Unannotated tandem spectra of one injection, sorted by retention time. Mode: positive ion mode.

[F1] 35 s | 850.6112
376.2599 / 129; 475.3640 / 1000; 850.6111 / 125

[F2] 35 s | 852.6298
437.1927 / 230; 438.1968 / 241; 476.3676 / 42; 477.3801 / 1000; 852.6270 / 133

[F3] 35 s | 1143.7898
376.2600 / 616; 393.2866 / 975; 751.5102 / 357; 768.5379 / 1000; 1143.7889 / 351

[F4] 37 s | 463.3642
88.1136 / 732; 376.2598 / 183; 463.3633 / 1000

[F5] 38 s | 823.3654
409.1627 / 259; 437.1939 / 1000; 823.3660 / 298

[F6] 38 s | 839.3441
453.1672 / 85; 463.3646 / 865; 464.3684 / 1000

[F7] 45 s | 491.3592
100.1143 / 43; 102.1290 / 39; 116.1460 / 27; 308.1988 / 221; 374.2441 / 179; 392.2539 / 591; 431.2166 / 25; 491.3587 / 1000

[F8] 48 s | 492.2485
88.1135 / 401; 100.1148 / 66; 101.1092 / 54; 102.1273 / 142; 251.0442 / 136; 307.1077 / 166; 308.2018 / 42; 309.2034 / 153; 363.1696 / 448; 373.2598 / 52; 374.2438 / 112; 375.2467 / 204; 392.2545 / 174; 393.2604 / 486; 419.2329 / 282; 450.8724 / 38; 475.2979 / 827; 492.2470 / 1000

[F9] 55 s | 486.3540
88.1135 / 473; 100.1126 / 864; 105.0676 / 37; 230.2492 / 185; 240.9485 / 57; 260.0138 / 39; 387.1718 / 192; 387.1976 / 245; 411.0545 / 111; 412.0390 / 539; 469.1762 / 79; 486.3584 / 1000

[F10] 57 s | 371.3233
59.0628 / 292; 88.1137 / 124; 129.0507 / 88; 129.0576 / 83; 230.2465 / 55; 268.2635 / 1000

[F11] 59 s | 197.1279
57.0744 / 69; 58.0671 / 35; 67.0571 / 93; 72.0475 / 77; 100.9798 / 46; 113.0286 / 49; 113.0400 / 288; 113.0566 / 73; 113.0689 / 97; 114.9538 / 73; 137.1067 / 107; 141.0856 / 122; 155.0836 / 808; 155.9723 / 142; 169.8928 / 149; 197.1305 / 1000

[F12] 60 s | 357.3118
59.0631 / 1000; 88.1127 / 179; 214.9523 / 52; 227.1229 / 40; 228.1238 / 80; 256.9623 / 64; 296.9637 / 122; 297.1565 / 46; 322.2698 / 119; 338.9742 / 49; 339.2043 / 65; 357.3138 / 957

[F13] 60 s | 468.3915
88.1153 / 21; 89.0624 / 52; 104.1055 / 23; 133.0889 / 101; 177.1110 / 36; 184.0756 / 159; 230.2466 / 68; 239.1389 / 34; 283.1747 / 472; 409.2502 / 54; 450.2901 / 76; 451.2308 / 57; 451.3629 / 227; 468.3908 / 1000

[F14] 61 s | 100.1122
53.0423 / 43; 55.0573 / 953; 83.0875 / 851; 100.1141 / 1000

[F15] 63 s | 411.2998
88.1132 / 27; 123.1201 / 21; 132.1361 / 16; 155.0783 / 18; 187.0388 / 26; 261.0436 / 31; 320.2055 / 59; 338.2112 / 406; 366.2940 / 36; 411.3032 / 1000

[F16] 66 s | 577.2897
59.0637 / 91; 89.0623 / 8; 90.0659 / 8; 133.0841 / 16; 168.1250 / 8; 278.2187 / 27; 374.9551 / 12; 448.2542 / 30; 456.9467 / 52; 457.3383 / 13; 472.9199 / 13; 495.2094 / 27; 517.2859 / 23; 517.3406 / 18; 559.3831 / 24; 560.3808 / 135; 560.4062 / 64; 577.2875 / 1000

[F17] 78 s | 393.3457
302.1887 / 46; 320.2597 / 57; 376.2589 / 1000; 393.3477 / 234

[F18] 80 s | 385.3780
59.0630 / 283; 88.1127 / 798; 109.0637 / 92; 121.1060 / 77; 199.1460 / 124; 228.1349 / 53; 256.1184 / 56; 267.1653 / 57; 280.9806 / 118; 289.1410 / 90; 326.2117 / 127; 333.2855 / 128; 350.3197 / 197; 367.3353 / 236; 368.4005 / 135; 385.3783 / 1000

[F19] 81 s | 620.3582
88.1123 / 115; 133.0908 / 17; 177.1283 / 17; 184.0682 / 17; 327.1926 / 16; 500.1910 / 20; 523.4219 / 88; 525.2321 / 16; 540.4495 / 309; 560.0993 / 46; 580.9939 / 17; 603.4258 / 34; 620.3574 / 1000

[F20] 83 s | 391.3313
149.0229 / 1000; 167.0337 / 129; 279.1595 / 90; 318.2434 / 114; 391.3315 / 484

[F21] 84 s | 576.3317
88.1128 / 413; 435.2455 / 50; 456.1620 / 17; 479.3932 / 107; 496.4211 / 150; 533.2216 / 42; 559.3856 / 17; 576.3303 / 1000

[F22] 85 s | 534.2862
88.1118 / 30; 105.0725 / 82; 119.0498 / 18; 249.1166 / 106; 293.1029 / 20; 369.1638 / 82; 411.8990 / 24; 413.9626 / 32; 435.3694 / 49; 454.4011 / 25; 474.2377 / 25; 489.2231 / 397; 517.2380 / 18; 534.2850 / 1000

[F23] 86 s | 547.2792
59.0635 / 118; 133.0855 / 72; 165.0897 / 33; 177.1121 / 42; 184.0743 / 82; 247.2025 / 36; 248.2088 / 53; 291.2349 / 42; 292.2363 / 68; 335.2537 / 36; 383.1428 / 136; 403.2354 / 48; 404.2353 / 84; 529.3599 / 89; 530.3764 / 827; 545.6511 / 47; 547.2790 / 1000

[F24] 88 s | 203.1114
60.0460 / 95; 82.9989 / 1000; 101.0088 / 802; 101.9493 / 182; 102.0911 / 283; 102.1290 / 217; 111.0501 / 129; 125.0251 / 94; 128.9557 / 105; 143.0230 / 147; 143.0327 / 110; 143.0541 / 904; 161.0593 / 122; 161.0705 / 136; 161.0888 / 282; 168.1085 / 139; 186.1214 / 126; 203.1094 / 301

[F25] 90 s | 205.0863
84.9942 / 333; 91.0508 / 100; 103.0114 / 225; 118.0860 / 1000; 124.0855 / 130; 127.9570 / 316; 128.0624 / 79; 145.0175 / 42; 145.0483 / 112; 169.9660 / 197; 169.9732 / 91; 186.9934 / 48; 187.0416 / 239; 187.0474 / 143; 188.0941 / 192

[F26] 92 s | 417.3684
88.1144 / 1000; 147.1158 / 61; 161.1317 / 64; 357.2328 / 96; 359.1841 / 128; 359.2484 / 64; 382.3112 / 132; 400.3355 / 236; 417.3662 / 521

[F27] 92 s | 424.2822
85.0314 / 91; 88.1145 / 59; 89.0599 / 70; 109.1032 / 39; 133.0853 / 132; 155.0093 / 349; 239.1483 / 565; 253.2507 / 61; 325.2817 / 135; 337.2073 / 36; 407.2594 / 849; 407.3322 / 403; 424.2864 / 1000

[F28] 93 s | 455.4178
59.0663 / 86; 88.1129 / 364; 155.0952 / 31; 313.2715 / 98; 313.2806 / 40; 314.2773 / 753; 367.1885 / 235; 368.3127 / 35; 373.2071 / 659; 394.2421 / 109; 395.2269 / 110; 437.2748 / 100; 437.2888 / 128; 438.3430 / 64; 455.4202 / 1000

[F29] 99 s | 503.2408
59.0636 / 23; 88.1155 / 65; 105.0718 / 137; 119.0469 / 32; 119.0862 / 219; 133.0625 / 34; 249.1062 / 115; 249.1263 / 31; 293.1001 / 51; 338.9497 / 36; 362.2747 / 38; 406.3658 / 183; 423.3797 / 152; 443.2735 / 21; 444.2681 / 83; 444.2978 / 42; 459.1251 / 158; 503.2401 / 1000

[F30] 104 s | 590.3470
88.1136 / 232; 427.3090 / 14; 493.4005 / 49; 493.4247 / 20; 510.4336 / 145; 528.1177 / 10; 530.1145 / 17; 532.3502 / 21; 546.1860 / 18; 572.3410 / 10; 573.3882 / 13; 588.4734 / 12; 590.3450 / 1000

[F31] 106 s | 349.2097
59.0626 / 11; 88.1139 / 15; 149.0242 / 14; 244.8921 / 10; 254.9095 / 19; 265.1724 / 11; 266.1748 / 14; 286.8957 / 41; 296.9094 / 15; 312.7503 / 9; 314.2772 / 9; 314.9263 / 49; 331.9484 / 55; 332.0027 / 29; 332.0238 / 12; 332.2111 / 9; 332.2407 / 21; 349.2099 / 1000

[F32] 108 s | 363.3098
102.1322 / 198; 133.0879 / 193; 195.1140 / 140; 198.9763 / 425; 201.1507 / 432; 202.1511 / 389; 238.1600 / 112; 242.9488 / 466; 242.9814 / 857; 251.0481 / 354; 303.0335 / 233; 303.0873 / 117; 303.1512 / 117; 303.2135 / 194; 303.2348 / 146; 328.2606 / 834; 346.2529 / 249; 363.3057 / 1000

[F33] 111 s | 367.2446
84.0869 / 18; 88.1140 / 73; 89.1168 / 17; 156.9976 / 28; 202.0546 / 15; 202.9629 / 41; 224.1050 / 13; 262.9835 / 11; 263.0172 / 13; 279.0915 / 11; 279.1128 / 31; 280.0972 / 131; 280.1681 / 40; 280.1999 / 17; 307.2569 / 15; 331.2907 / 21; 349.1889 / 13; 367.2458 / 1000

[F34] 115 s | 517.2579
104.1086 / 24; 105.0721 / 32; 119.0859 / 208; 133.0629 / 40; 161.0183 / 31; 216.9452 / 18; 263.1348 / 20; 383.1844 / 23; 394.9217 / 28; 396.9135 / 18; 397.1777 / 47; 414.2708 / 25; 457.2999 / 85; 458.2922 / 367; 458.3423 / 30; 498.9166 / 18; 502.3336 / 23; 517.2582 / 1000

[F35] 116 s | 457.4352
59.0632 / 181; 88.1126 / 1000; 102.1248 / 41; 156.1091 / 50; 285.1703 / 68; 328.3029 / 85; 353.0620 / 56; 397.2364 / 60; 440.2658 / 70; 457.4369 / 693

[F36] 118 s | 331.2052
59.0649 / 145; 89.1150 / 119; 91.0570 / 647; 92.0660 / 90; 98.9849 / 1000; 119.0851 / 171; 149.0228 / 961; 150.0234 / 514; 174.9961 / 208; 176.9844 / 690; 205.0850 / 373; 206.0924 / 271; 252.9933 / 350; 254.9856 / 201; 255.0076 / 150; 314.1512 / 827; 314.1708 / 111; 316.1747 / 794

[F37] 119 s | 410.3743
59.0625 / 315; 149.0238 / 55; 149.0404 / 22; 309.1947 / 13; 327.1535 / 13; 336.2609 / 27; 350.2105 / 14; 392.2732 / 58; 393.2886 / 36; 410.3735 / 1000

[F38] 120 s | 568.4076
184.0730 / 119; 492.3441 / 76; 510.3550 / 1000; 568.4077 / 139

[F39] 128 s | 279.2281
98.9762 / 1000; 149.0226 / 872; 158.9963 / 489; 159.0329 / 642; 173.0502 / 48; 201.0454 / 441; 205.0867 / 82; 219.0161 / 50; 219.0551 / 176; 219.0906 / 182

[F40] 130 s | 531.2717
119.0855 / 257; 133.0649 / 59; 235.1503 / 20; 237.1680 / 25; 263.1303 / 45; 274.2751 / 76; 275.2791 / 66; 277.2100 / 23; 295.1915 / 28; 307.1105 / 21; 397.1989 / 58; 411.1688 / 51; 411.1844 / 41; 471.1513 / 36; 471.2998 / 18; 473.2812 / 23; 514.4073 / 22; 531.2728 / 1000

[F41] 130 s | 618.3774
88.1133 / 109; 477.3579 / 42; 533.3444 / 142; 557.4384 / 116; 558.4428 / 946; 576.4580 / 207; 618.3804 / 1000

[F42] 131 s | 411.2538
308.1577 / 69; 310.1702 / 1000; 351.1985 / 184; 370.1908 / 41; 370.2290 / 48; 411.2581 / 69

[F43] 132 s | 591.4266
59.0623 / 199; 276.1965 / 236; 295.2025 / 326; 335.1980 / 87; 471.1262 / 51; 471.1477 / 617; 531.1476 / 164; 531.2062 / 164; 532.3030 / 55; 533.3232 / 246; 533.3467 / 1000; 573.4022 / 567; 573.4195 / 170; 573.4334 / 502; 591.4187 / 280; 591.4332 / 173

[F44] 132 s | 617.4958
361.2193 / 46; 532.3373 / 120; 557.4381 / 1000; 575.4500 / 112; 617.4873 / 217

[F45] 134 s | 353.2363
59.0668 / 42; 295.1941 / 1000; 313.2010 / 49; 336.2962 / 54

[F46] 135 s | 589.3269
59.0635 / 787; 212.9217 / 79; 451.1699 / 461; 459.2977 / 233; 468.1681 / 705; 469.1550 / 1000; 469.1787 / 588; 526.2855 / 374; 529.1826 / 625; 529.3514 / 250

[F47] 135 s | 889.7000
573.4210 / 178; 633.4166 / 81; 829.6486 / 1000; 847.6497 / 141; 889.6875 / 250

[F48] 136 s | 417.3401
59.0628 / 61; 88.1138 / 102; 89.1135 / 64; 279.2145 / 261; 284.2749 / 121; 295.1936 / 323; 296.1954 / 392; 297.1976 / 1000; 299.1912 / 90; 315.2107 / 55; 321.2142 / 121; 335.1268 / 85; 339.2316 / 124; 357.2123 / 196; 357.2256 / 109; 399.2961 / 97; 399.3286 / 186; 400.1715 / 93

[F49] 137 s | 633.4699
395.3997 / 56; 453.1893 / 41; 573.1716 / 42; 573.2625 / 51; 573.4147 / 1000; 633.4620 / 60

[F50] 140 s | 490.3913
83.0867 / 26; 88.1143 / 184; 100.1134 / 279; 310.1703 / 76; 318.3156 / 24; 336.3241 / 19; 370.2215 / 53; 371.2406 / 15; 391.2838 / 27; 396.3939 / 44; 396.4138 / 24; 430.1253 / 33; 430.2535 / 37; 455.3220 / 29; 455.3445 / 26; 473.1441 / 67; 473.2835 / 37; 490.3935 / 1000

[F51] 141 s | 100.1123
55.0578 / 1000; 83.0875 / 855; 100.1144 / 910

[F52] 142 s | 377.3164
256.9637 / 1000; 274.9741 / 42; 317.0253 / 71; 336.1884 / 94; 377.3184 / 351

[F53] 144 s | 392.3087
71.0870 / 32; 88.1132 / 32; 149.0228 / 794; 150.0265 / 367; 167.0326 / 88; 168.0351 / 42; 271.9413 / 142; 280.1625 / 56; 319.2961 / 47; 336.3274 / 65; 392.3074 / 1000

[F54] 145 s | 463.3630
88.1134 / 120; 403.2130 / 545; 463.3674 / 1000

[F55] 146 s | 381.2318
172.9437 / 53; 260.9567 / 102; 321.0159 / 46; 321.2103 / 1000; 381.2312 / 74

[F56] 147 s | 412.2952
59.0634 / 77; 88.1126 / 104; 100.1133 / 210; 325.2865 / 98; 376.3161 / 1000; 412.2943 / 872

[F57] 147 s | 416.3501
59.0652 / 82; 88.1132 / 1000; 138.0855 / 50; 283.2532 / 54; 295.1942 / 55; 296.2002 / 166; 297.2786 / 339; 299.1663 / 222; 356.1585 / 61; 356.2237 / 40; 356.2477 / 40; 356.2597 / 61; 399.2252 / 43; 399.2509 / 324; 399.3350 / 64; 399.3477 / 43; 416.3441 / 334

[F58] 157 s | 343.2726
59.0643 / 1000; 88.1120 / 302; 100.1083 / 140; 102.1320 / 151; 105.0353 / 77; 127.0918 / 147; 163.0755 / 247; 240.2275 / 58; 256.1715 / 164; 260.9515 / 90; 283.2618 / 251; 283.2830 / 126; 284.1603 / 63; 284.2522 / 63; 284.2639 / 477; 284.2810 / 157; 326.1688 / 236; 343.2743 / 469

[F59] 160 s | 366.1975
88.1126 / 432; 201.0430 / 79; 223.1081 / 78; 265.1598 / 40; 279.0951 / 1000; 279.1259 / 41; 349.2906 / 52; 349.3144 / 63; 366.1996 / 458

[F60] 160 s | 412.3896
59.0627 / 335; 83.0887 / 16; 88.1133 / 78; 100.1116 / 140; 127.0800 / 14; 184.0722 / 15; 311.2143 / 20; 325.1864 / 15; 325.2842 / 17; 395.1947 / 16; 395.3688 / 14; 412.3892 / 1000

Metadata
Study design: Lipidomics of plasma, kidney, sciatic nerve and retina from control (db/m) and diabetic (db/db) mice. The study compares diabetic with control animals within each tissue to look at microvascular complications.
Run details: run type: pooled QC
Title: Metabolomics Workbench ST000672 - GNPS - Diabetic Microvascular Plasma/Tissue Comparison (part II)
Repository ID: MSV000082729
